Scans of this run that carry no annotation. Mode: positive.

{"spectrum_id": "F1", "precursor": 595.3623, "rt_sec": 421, "data": {"595.361": 100,"593.360": 4,"592.855": 9,"592.349": 12,"570.336": 2,"495.258": 3,"452.236": 3,"451.239": 2,"363.177": 3,"313.156": 13,"291.226": 2,"282.082": 2,"247.209": 4,"177.115": 4,"133.086": 3,"121.066": 4,"89.061": 7}}

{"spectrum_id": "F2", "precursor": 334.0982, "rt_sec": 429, "data": {"215.025": 7,"197.014": 5,"150.064": 14,"149.061": 100,"105.034": 40}}

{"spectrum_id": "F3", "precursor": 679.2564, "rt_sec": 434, "data": {"677.450": 5,"366.142": 20,"365.138": 100,"338.107": 10,"337.106": 52}}

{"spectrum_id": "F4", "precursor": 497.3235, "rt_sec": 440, "data": {"497.323": 100,"495.321": 4,"494.821": 18,"494.567": 4,"494.312": 19,"472.304": 4,"415.185": 6,"333.192": 6,"149.062": 4,"144.077": 7,"133.087": 9,"105.033": 5}}

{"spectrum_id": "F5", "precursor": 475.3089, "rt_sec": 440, "data": {"475.309": 100,"473.353": 42,"473.302": 10,"472.801": 14,"472.304": 16,"177.117": 10,"89.060": 6}}

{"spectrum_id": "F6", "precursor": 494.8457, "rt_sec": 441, "data": {"133.084": 100}}

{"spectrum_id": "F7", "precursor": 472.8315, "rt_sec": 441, "data": {"177.111": 100,"89.061": 100}}

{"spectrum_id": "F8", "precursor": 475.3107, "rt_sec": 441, "data": {"475.310": 60,"473.347": 100,"472.804": 7,"472.300": 16,"251.083": 6,"197.011": 5,"177.112": 5,"133.088": 7}}

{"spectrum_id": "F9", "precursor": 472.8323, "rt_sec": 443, "data": {"471.314": 63,"133.088": 79,"89.061": 100}}

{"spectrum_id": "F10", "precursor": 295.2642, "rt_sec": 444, "data": {"295.265": 100,"265.219": 20,"251.082": 6,"240.202": 7,"239.202": 20,"237.185": 5,"233.073": 5,"215.021": 12,"197.013": 5,"125.061": 7,"109.066": 7,"107.083": 5}}

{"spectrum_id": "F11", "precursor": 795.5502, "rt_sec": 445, "data": {"795.550": 100,"795.388": 1}}

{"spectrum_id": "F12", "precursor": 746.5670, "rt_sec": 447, "data": {"746.569": 71,"743.460": 42,"445.239": 88,"271.263": 30,"221.140": 27,"184.073": 51,"183.212": 31,"177.114": 84,"134.090": 22,"133.086": 100,"117.091": 34,"89.061": 57,"85.099": 21}}

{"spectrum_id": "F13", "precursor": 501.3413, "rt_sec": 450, "data": {"501.343": 100,"443.338": 8,"149.062": 5}}

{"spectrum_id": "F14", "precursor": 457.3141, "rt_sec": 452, "data": {"457.317": 100,"399.307": 6,"337.206": 6,"335.163": 4,"285.066": 5,"149.061": 18,"105.035": 7}}

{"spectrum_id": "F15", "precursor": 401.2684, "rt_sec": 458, "data": {"401.265": 11,"399.310": 100}}

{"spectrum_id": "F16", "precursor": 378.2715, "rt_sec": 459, "data": {"378.273": 100,"342.197": 14,"341.195": 18,"338.214": 16,"337.203": 17,"335.169": 29,"263.240": 9,"147.116": 10,"131.003": 13,"121.102": 9,"95.088": 10,"89.060": 15,"81.071": 15}}

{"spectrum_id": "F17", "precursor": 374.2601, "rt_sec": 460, "data": {"355.219": 14,"338.211": 14,"337.207": 100,"319.195": 18,"263.238": 8,"206.126": 5,"197.120": 7,"167.024": 18,"149.013": 36,"131.002": 24,"95.086": 7,"81.071": 5}}

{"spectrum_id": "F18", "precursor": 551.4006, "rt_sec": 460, "data": {"393.234": 10,"375.263": 15,"374.762": 51,"374.260": 100,"355.218": 8,"338.209": 13,"337.275": 9,"337.207": 75,"319.195": 14,"263.238": 12,"243.145": 15,"206.126": 31,"197.121": 38,"167.024": 13,"149.013": 25,"131.002": 13,"109.102": 5,"95.087": 6,"81.072": 5}}

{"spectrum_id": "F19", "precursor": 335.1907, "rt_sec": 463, "data": {"335.188": 42,"333.153": 60,"331.140": 45,"329.118": 15,"281.098": 14,"279.086": 16,"237.040": 14,"229.065": 17,"227.037": 15,"215.024": 22,"203.020": 21,"199.001": 16,"191.003": 23,"189.004": 35,"187.010": 24,"186.986": 17,"185.016": 16,"184.987": 17,"180.997": 17,"178.984": 16,"177.003": 13,"175.021": 18,"174.993": 26,"169.009": 27,"167.005": 20,"165.001": 37,"157.018": 21,"154.995": 27,"152.984": 13,"150.980": 13,"150.065": 35,"149.061": 100,"142.999": 15,"140.988": 29,"138.984": 20,"105.034": 34}}

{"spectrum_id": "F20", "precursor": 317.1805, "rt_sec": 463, "data": {"317.179": 17,"150.064": 9,"149.061": 100,"105.035": 39}}

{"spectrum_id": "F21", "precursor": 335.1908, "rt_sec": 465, "data": {"335.190": 50,"333.150": 52,"331.137": 19,"215.026": 23,"197.014": 27,"190.999": 15,"189.005": 26,"183.007": 16,"179.012": 19,"174.990": 31,"169.015": 24,"168.995": 20,"167.009": 20,"164.998": 17,"159.014": 20,"157.019": 23,"150.066": 80,"149.061": 100,"140.987": 18,"131.001": 20,"106.040": 20,"105.035": 66,"81.070": 17}}

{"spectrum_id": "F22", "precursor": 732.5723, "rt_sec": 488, "data": {"380.287": 17,"379.284": 100,"376.778": 10,"376.276": 19}}

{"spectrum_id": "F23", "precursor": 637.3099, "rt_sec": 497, "data": {"637.309": 40,"583.255": 6,"582.251": 31,"581.247": 100,"526.184": 7,"525.184": 23,"469.115": 5,"394.092": 4,"393.089": 32,"337.026": 18,"147.118": 7}}

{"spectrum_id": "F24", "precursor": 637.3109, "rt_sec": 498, "data": {"637.310": 33,"583.254": 6,"582.250": 36,"581.246": 100,"526.186": 11,"525.182": 34,"469.119": 8,"394.090": 8,"393.088": 41,"337.026": 28,"295.108": 4,"239.050": 5,"147.118": 8}}

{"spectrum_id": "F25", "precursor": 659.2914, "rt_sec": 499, "data": {"659.294": 100,"657.458": 13,"583.261": 5,"345.215": 7,"345.183": 6,"337.111": 7}}

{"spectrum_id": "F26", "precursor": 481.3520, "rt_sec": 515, "data": {"481.353": 100,"337.110": 6}}

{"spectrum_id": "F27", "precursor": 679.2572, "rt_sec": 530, "data": {"366.141": 26,"365.138": 100,"338.109": 11,"337.106": 60}}

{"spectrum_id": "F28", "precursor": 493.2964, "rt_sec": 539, "data": {"493.294": 100,"337.109": 4}}

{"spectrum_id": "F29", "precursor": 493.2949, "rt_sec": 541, "data": {"493.296": 100,"491.374": 4}}

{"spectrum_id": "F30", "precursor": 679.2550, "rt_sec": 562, "data": {"538.522": 16,"366.142": 21,"365.138": 100,"338.110": 10,"337.107": 54}}

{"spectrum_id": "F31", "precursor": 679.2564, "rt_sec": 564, "data": {"538.525": 13,"366.142": 25,"365.137": 100,"338.108": 10,"337.106": 52}}

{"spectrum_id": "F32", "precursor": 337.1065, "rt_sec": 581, "data": {"337.106": 100,"335.189": 5}}

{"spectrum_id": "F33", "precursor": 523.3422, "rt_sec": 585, "data": {"523.342": 100,"520.577": 8,"337.106": 5}}

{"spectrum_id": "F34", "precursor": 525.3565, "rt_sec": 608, "data": {"525.359": 100,"523.568": 11,"522.566": 28,"270.278": 3}}

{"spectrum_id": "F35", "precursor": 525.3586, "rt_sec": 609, "data": {"525.359": 100,"523.571": 13,"523.433": 2,"522.562": 24,"284.299": 2}}

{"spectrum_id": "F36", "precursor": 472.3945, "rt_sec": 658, "data": {"432.387": 7,"431.390": 25,"430.383": 68,"207.103": 15,"205.120": 16,"166.094": 13,"165.091": 100,"164.084": 41}}

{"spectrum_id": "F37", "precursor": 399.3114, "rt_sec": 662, "data": {"399.309": 100,"397.429": 13,"396.419": 20,"396.383": 6,"340.168": 6,"338.171": 7,"247.931": 6,"199.135": 6,"161.131": 7,"147.116": 7,"133.977": 10,"117.960": 7,"116.972": 9,"115.964": 20,"109.104": 8}}

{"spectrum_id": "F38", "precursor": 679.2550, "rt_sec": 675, "data": {"366.141": 21,"365.137": 100,"338.110": 12,"337.106": 50}}

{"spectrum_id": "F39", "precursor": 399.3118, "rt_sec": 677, "data": {"399.309": 100,"247.936": 5,"149.988": 6,"133.974": 15,"117.960": 5,"116.972": 19,"115.965": 18,"95.086": 7}}

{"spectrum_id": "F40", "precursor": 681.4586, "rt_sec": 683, "data": {"663.457": 6,"607.387": 8,"552.341": 5,"551.332": 12,"496.272": 5,"495.269": 12,"366.143": 19,"365.138": 100,"339.292": 5,"338.107": 8,"337.106": 68}}

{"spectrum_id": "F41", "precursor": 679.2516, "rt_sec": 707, "data": {"366.141": 23,"365.137": 100,"338.108": 13,"337.105": 58}}

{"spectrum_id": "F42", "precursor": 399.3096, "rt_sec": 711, "data": {"399.308": 100,"133.976": 13,"118.968": 4,"116.972": 13,"115.964": 11}}

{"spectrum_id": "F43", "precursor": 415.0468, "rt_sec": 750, "data": {"283.027": 27,"265.014": 5,"257.003": 4,"239.999": 4,"239.001": 17,"230.991": 6,"220.991": 9,"215.020": 5,"212.982": 8,"195.012": 6,"194.970": 6,"177.005": 5,"168.994": 7,"150.984": 9,"150.062": 12,"149.059": 100,"105.033": 31}}

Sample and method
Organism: Homo sapiens
MS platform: maXis
Preparation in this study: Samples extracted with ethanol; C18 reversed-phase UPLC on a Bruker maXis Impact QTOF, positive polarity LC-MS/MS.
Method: C18 RP-UPLC maXis Impact positive mode
Clinical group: healthy late preterm infant
Material: feces
MassIVE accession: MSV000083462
